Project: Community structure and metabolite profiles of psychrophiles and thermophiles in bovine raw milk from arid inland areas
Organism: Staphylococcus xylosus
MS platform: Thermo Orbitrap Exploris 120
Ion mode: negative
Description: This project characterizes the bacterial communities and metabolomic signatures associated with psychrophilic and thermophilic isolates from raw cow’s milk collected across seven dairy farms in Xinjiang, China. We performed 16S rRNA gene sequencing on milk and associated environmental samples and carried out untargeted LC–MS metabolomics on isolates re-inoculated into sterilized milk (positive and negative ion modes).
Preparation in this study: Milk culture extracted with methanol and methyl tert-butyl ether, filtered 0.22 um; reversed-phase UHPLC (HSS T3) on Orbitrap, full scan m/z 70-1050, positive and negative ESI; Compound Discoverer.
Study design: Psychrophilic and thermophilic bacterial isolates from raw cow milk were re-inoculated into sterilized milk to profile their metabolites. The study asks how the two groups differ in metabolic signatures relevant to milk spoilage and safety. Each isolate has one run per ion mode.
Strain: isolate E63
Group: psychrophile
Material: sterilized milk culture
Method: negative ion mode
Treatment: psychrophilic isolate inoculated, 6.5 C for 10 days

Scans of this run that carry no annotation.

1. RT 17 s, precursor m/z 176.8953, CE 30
41.783 (13%),
46.642 (13%),
77.310 (12%),
98.640 (15%),
107.061 (13%),
156.566 (16%),
176.895 (100%)

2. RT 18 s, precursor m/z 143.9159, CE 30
48.004 (13%),
99.926 (100%),
143.917 (40%)

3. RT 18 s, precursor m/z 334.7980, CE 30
84.120 (25%),
248.109 (24%),
316.789 (22%),
334.801 (100%)

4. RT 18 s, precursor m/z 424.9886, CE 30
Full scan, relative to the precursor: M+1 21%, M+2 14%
54.078 (61%),
173.047 (100%),
181.816 (57%),
231.793 (55%),
281.143 (58%),
400.790 (68%)

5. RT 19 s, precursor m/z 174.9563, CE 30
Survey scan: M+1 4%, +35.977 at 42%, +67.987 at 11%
44.998 (22%),
78.959 (7%),
86.033 (6%),
112.049 (16%),
118.967 (8%),
130.059 (17%),
146.962 (100%),
155.947 (22%),
156.944 (25%),
174.957 (12%)

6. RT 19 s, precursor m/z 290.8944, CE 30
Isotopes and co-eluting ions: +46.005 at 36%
56.390 (89%),
66.870 (98%),
86.850 (91%),
116.478 (84%),
124.461 (100%)

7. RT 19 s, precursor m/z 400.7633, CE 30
267.332 (46%),
380.697 (58%),
382.756 (100%),
400.765 (81%)

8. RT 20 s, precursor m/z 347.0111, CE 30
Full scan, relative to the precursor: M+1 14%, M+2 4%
51.101 (11%),
59.763 (11%),
66.614 (11%),
70.120 (15%),
92.879 (12%),
173.046 (100%)

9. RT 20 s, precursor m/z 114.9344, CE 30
78.732 (3%),
81.281 (3%),
85.146 (3%),
86.357 (4%),
91.820 (3%),
114.934 (100%)

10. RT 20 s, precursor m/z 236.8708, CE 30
77.354 (10%),
218.860 (10%),
236.870 (100%)

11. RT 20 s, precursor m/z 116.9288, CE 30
73.030 (1%),
99.926 (2%),
116.929 (100%)

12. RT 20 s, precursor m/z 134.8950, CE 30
60.078 (6%),
134.895 (100%)

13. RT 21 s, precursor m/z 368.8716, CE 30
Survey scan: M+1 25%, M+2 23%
52.303 (86%),
61.446 (79%),
69.551 (76%),
103.940 (77%),
104.788 (95%),
159.601 (83%),
166.911 (81%),
252.593 (87%),
364.893 (100%)

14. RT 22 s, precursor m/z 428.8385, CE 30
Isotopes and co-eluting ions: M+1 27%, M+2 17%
62.152 (20%),
63.359 (16%),
87.396 (15%),
93.751 (16%),
93.764 (16%),
102.380 (17%),
116.929 (100%),
358.712 (23%)

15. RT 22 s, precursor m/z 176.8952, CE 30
44.463 (17%),
51.824 (16%),
61.053 (15%),
72.958 (17%),
151.231 (14%),
176.896 (100%)

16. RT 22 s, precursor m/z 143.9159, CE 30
50.774 (9%),
99.926 (100%),
125.331 (8%),
143.916 (29%)

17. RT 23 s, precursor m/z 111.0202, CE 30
41.999 (37%),
51.947 (17%),
60.063 (17%),
111.020 (100%)

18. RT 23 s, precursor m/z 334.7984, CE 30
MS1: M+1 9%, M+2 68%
55.787 (32%),
65.174 (34%),
68.740 (36%),
78.588 (35%),
133.576 (36%),
238.202 (33%),
268.469 (35%),
304.609 (36%),
334.799 (100%)

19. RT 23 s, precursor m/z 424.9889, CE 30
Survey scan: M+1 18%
72.879 (34%),
91.853 (34%),
111.563 (30%),
127.559 (31%),
173.047 (100%),
208.302 (38%),
262.447 (33%)

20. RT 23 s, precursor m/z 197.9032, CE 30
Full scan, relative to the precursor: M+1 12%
178.894 (100%),
179.896 (14%),
197.903 (39%)

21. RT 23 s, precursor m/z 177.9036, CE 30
46.446 (21%),
47.832 (20%),
49.678 (20%),
63.850 (21%),
83.326 (24%),
95.491 (19%),
97.777 (19%),
105.066 (23%),
116.673 (19%),
177.904 (100%)

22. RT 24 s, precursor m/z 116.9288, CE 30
73.030 (1%),
99.926 (2%),
116.929 (100%)

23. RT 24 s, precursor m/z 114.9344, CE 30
95.106 (4%),
114.934 (100%)

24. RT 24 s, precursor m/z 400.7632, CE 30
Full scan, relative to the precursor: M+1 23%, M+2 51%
154.046 (61%),
224.870 (61%),
382.752 (66%),
400.763 (100%)

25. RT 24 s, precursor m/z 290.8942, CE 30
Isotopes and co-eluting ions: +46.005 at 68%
64.953 (90%),
67.745 (96%),
83.287 (100%),
113.013 (90%)

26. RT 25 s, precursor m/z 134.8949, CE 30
51.975 (6%),
80.928 (6%),
134.895 (100%)

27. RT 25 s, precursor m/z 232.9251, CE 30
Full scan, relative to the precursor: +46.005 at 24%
61.023 (19%),
117.085 (18%),
214.916 (65%),
232.925 (100%)

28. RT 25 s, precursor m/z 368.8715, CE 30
52.467 (74%),
52.997 (78%),
116.929 (100%)

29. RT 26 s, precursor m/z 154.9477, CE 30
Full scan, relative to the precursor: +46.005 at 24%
41.041 (3%),
78.959 (2%),
96.960 (7%),
111.020 (39%),
154.948 (100%)

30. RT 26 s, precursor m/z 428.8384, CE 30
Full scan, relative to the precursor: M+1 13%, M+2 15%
68.196 (20%),
83.098 (20%),
116.929 (100%)

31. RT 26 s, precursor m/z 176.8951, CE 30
59.123 (21%),
108.440 (21%),
176.896 (100%)

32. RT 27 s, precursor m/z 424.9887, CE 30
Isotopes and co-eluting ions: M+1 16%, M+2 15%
65.158 (25%),
71.260 (24%),
73.641 (24%),
79.201 (23%),
123.504 (22%),
173.047 (100%),
286.567 (24%),
336.086 (26%)

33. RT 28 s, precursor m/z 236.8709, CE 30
52.180 (11%),
124.339 (11%),
166.135 (10%),
236.871 (100%)

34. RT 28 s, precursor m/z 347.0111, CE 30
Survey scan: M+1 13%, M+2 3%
87.341 (9%),
90.751 (8%),
120.631 (9%),
129.056 (17%),
173.046 (100%),
224.655 (8%)

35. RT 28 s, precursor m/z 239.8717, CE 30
221.862 (14%),
222.863 (14%),
239.872 (100%)

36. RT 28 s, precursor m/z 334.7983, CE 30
316.786 (29%),
334.799 (100%)

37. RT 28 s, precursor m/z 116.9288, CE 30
73.030 (1%),
99.926 (2%),
116.929 (100%)

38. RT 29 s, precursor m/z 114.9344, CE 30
58.583 (3%),
71.014 (3%),
100.424 (3%),
103.549 (3%),
105.414 (3%),
114.934 (100%)

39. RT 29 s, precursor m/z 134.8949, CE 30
48.519 (6%),
55.634 (5%),
73.285 (6%),
104.410 (6%),
134.895 (100%)

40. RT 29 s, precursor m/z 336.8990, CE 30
79.061 (52%),
81.091 (58%),
102.071 (55%),
138.844 (59%),
274.881 (65%),
289.766 (58%),
318.892 (100%)

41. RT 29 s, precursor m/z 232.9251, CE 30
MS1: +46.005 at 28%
79.992 (15%),
86.119 (15%),
149.034 (15%),
165.001 (15%),
214.914 (68%),
232.925 (100%)

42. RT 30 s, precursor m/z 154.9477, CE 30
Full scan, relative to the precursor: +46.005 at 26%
45.985 (18%),
46.065 (16%),
75.093 (15%),
111.020 (32%),
154.948 (100%)

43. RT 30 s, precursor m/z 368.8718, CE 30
50.945 (77%),
116.929 (100%)

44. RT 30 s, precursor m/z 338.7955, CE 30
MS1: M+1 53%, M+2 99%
89.611 (31%),
95.605 (35%),
122.347 (34%),
139.396 (36%),
172.069 (35%),
248.619 (38%),
320.786 (68%),
338.797 (100%)

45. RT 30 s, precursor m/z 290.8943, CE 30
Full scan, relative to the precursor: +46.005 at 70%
62.931 (92%),
116.025 (98%),
140.016 (91%),
215.771 (93%),
243.086 (94%),
271.918 (100%)

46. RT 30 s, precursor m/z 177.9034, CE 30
80.979 (31%),
149.071 (28%),
177.904 (100%)

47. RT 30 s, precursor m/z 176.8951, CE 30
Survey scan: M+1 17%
42.063 (19%),
76.960 (19%),
91.053 (18%),
120.052 (15%),
176.896 (100%)

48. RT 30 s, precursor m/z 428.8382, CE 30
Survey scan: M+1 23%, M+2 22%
55.416 (26%),
60.344 (21%),
71.342 (22%),
116.929 (100%),
219.698 (25%),
410.105 (22%)

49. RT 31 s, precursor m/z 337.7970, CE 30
52.059 (29%),
56.086 (30%),
314.707 (28%),
319.788 (48%),
337.797 (100%)

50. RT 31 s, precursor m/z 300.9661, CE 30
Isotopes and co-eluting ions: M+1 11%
54.515 (57%),
73.576 (70%),
100.933 (96%),
169.757 (74%),
214.966 (100%)

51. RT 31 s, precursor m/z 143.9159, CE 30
43.909 (9%),
49.055 (10%),
99.926 (100%),
101.094 (9%),
143.916 (18%)

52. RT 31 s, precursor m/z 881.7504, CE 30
93.892 (100%),
174.112 (95%),
264.502 (97%)

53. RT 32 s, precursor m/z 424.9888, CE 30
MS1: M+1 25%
61.938 (43%),
67.090 (42%),
116.058 (40%),
173.047 (100%),
209.916 (41%),
220.927 (40%)

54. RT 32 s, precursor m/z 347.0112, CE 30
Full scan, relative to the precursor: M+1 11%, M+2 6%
69.969 (11%),
113.959 (11%),
129.056 (17%),
173.046 (100%),
281.050 (10%),
292.252 (12%)

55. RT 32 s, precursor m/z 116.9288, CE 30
73.030 (1%),
99.926 (2%),
116.929 (100%)

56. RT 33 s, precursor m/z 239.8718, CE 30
108.060 (9%),
220.860 (14%),
239.872 (100%)

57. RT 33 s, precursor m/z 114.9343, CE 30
64.888 (4%),
76.077 (4%),
114.934 (100%)

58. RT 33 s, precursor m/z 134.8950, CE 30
51.527 (5%),
81.226 (5%),
134.895 (100%)

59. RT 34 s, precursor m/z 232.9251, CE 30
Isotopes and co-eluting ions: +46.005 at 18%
128.133 (19%),
190.909 (18%),
214.915 (69%),
232.925 (100%)

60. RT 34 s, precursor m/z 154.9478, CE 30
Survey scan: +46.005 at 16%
75.071 (13%),
94.103 (13%),
111.021 (44%),
154.949 (100%)

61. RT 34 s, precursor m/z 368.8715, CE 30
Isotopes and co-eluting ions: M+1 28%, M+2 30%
107.105 (77%),
174.144 (100%),
218.847 (91%),
328.842 (94%)

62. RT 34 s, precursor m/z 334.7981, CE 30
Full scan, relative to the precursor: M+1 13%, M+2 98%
68.070 (29%),
259.736 (28%),
334.801 (100%)

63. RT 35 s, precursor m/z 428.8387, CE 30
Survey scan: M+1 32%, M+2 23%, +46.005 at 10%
79.053 (22%),
89.832 (20%),
116.929 (100%),
123.373 (21%),
126.444 (20%)

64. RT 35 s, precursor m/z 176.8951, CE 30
41.686 (21%),
47.181 (22%),
176.896 (100%)

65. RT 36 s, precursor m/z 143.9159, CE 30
99.926 (100%),
141.848 (12%),
143.917 (37%)

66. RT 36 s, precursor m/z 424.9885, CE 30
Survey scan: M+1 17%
149.188 (39%),
173.046 (100%),
221.934 (37%),
224.740 (37%)

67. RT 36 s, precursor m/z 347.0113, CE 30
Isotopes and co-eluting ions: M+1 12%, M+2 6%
110.931 (10%),
129.056 (17%),
173.046 (100%),
195.980 (10%)

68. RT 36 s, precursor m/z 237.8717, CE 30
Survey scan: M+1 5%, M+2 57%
86.972 (10%),
219.224 (10%),
219.864 (11%),
237.872 (100%)

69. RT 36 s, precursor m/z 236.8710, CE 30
54.553 (12%),
54.557 (13%),
55.409 (12%),
65.514 (13%),
106.969 (14%),
124.648 (13%),
209.071 (14%),
236.870 (100%)

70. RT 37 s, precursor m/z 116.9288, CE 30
73.030 (1%),
99.926 (2%),
116.929 (100%)

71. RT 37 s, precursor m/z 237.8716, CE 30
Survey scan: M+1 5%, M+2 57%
60.658 (16%),
68.496 (15%),
71.295 (16%),
72.174 (16%),
83.588 (17%),
95.435 (17%),
102.615 (17%),
131.525 (16%),
199.107 (21%),
237.871 (100%)

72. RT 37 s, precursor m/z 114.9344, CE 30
44.049 (4%),
49.888 (4%),
55.220 (4%),
82.815 (4%),
114.934 (100%)

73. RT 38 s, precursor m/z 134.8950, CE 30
58.364 (6%),
65.380 (6%),
66.780 (6%),
85.450 (7%),
93.087 (7%),
134.895 (100%)

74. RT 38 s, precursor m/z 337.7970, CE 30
51.074 (39%),
154.928 (36%),
221.042 (40%),
318.891 (48%),
337.798 (100%)

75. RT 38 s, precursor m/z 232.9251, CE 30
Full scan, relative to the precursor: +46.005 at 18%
53.004 (16%),
91.012 (15%),
162.852 (16%),
214.915 (47%),
232.925 (100%)

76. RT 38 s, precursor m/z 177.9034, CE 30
41.042 (27%),
52.027 (23%),
85.940 (23%),
177.904 (100%)

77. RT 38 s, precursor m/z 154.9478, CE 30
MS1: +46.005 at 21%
53.050 (21%),
86.104 (20%),
109.973 (19%),
111.021 (52%),
154.948 (100%)

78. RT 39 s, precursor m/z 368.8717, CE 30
50.655 (82%),
82.893 (100%),
94.932 (96%),
103.295 (89%),
365.460 (83%)

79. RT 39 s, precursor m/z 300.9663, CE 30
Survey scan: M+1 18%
100.934 (100%),
214.966 (88%),
232.009 (64%),
300.965 (76%)

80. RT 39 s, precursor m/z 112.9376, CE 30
44.998 (6%),
47.018 (1%),
68.996 (4%),
79.958 (2%),
95.953 (2%),
112.938 (100%)

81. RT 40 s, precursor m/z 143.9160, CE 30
83.957 (7%),
99.926 (100%),
143.917 (23%)

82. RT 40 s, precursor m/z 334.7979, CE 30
86.048 (23%),
96.074 (24%),
316.789 (38%),
334.799 (100%)

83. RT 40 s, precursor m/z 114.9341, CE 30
41.999 (3%),
58.945 (3%),
114.934 (100%)

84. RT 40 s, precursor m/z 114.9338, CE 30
71.014 (4%),
110.978 (2%),
114.934 (100%)

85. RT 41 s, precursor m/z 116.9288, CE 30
73.030 (1%),
99.926 (2%),
116.929 (100%)

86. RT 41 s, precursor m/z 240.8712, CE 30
222.862 (8%),
237.805 (5%),
240.871 (100%)

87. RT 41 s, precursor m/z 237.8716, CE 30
77.095 (8%),
98.025 (15%),
122.965 (9%),
149.027 (9%),
216.037 (9%),
237.872 (100%)

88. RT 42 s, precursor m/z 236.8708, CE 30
62.312 (11%),
133.134 (10%),
133.417 (10%),
236.871 (100%)

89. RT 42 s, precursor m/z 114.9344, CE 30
71.014 (13%),
114.934 (100%)

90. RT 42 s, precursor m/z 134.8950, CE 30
130.016 (7%),
134.895 (100%)

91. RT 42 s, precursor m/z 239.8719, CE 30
53.319 (11%),
81.463 (10%),
210.593 (9%),
239.872 (100%)

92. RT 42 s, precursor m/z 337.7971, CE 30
87.883 (32%),
212.233 (40%),
288.305 (33%),
337.797 (100%)

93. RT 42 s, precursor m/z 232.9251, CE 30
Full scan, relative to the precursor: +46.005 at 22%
51.099 (19%),
54.368 (17%),
71.638 (19%),
129.624 (19%),
145.781 (21%),
214.915 (58%),
232.926 (100%)

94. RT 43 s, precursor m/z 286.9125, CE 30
53.374 (9%),
66.442 (7%),
125.573 (8%),
229.865 (8%),
232.925 (100%),
240.011 (9%)

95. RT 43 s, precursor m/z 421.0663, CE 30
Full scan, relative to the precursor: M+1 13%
53.417 (16%),
57.088 (13%),
103.979 (14%),
163.788 (15%),
212.602 (14%),
223.495 (12%),
233.391 (16%),
421.066 (100%)

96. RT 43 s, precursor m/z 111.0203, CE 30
41.059 (12%),
41.999 (28%),
111.020 (100%)

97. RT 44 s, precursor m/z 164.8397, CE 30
103.855 (4%),
119.914 (5%),
121.030 (29%),
125.885 (5%),
135.170 (4%),
164.839 (100%)

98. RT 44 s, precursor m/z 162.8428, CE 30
48.605 (8%),
49.084 (7%),
58.701 (8%),
68.556 (6%),
77.186 (7%),
82.425 (7%),
93.627 (7%),
95.687 (8%),
162.843 (100%)

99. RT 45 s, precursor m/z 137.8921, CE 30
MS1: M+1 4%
93.035 (3%),
93.046 (4%),
137.892 (100%)

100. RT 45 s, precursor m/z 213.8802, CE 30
115.021 (15%),
122.410 (8%),
177.904 (100%),
180.616 (8%),
204.868 (7%)
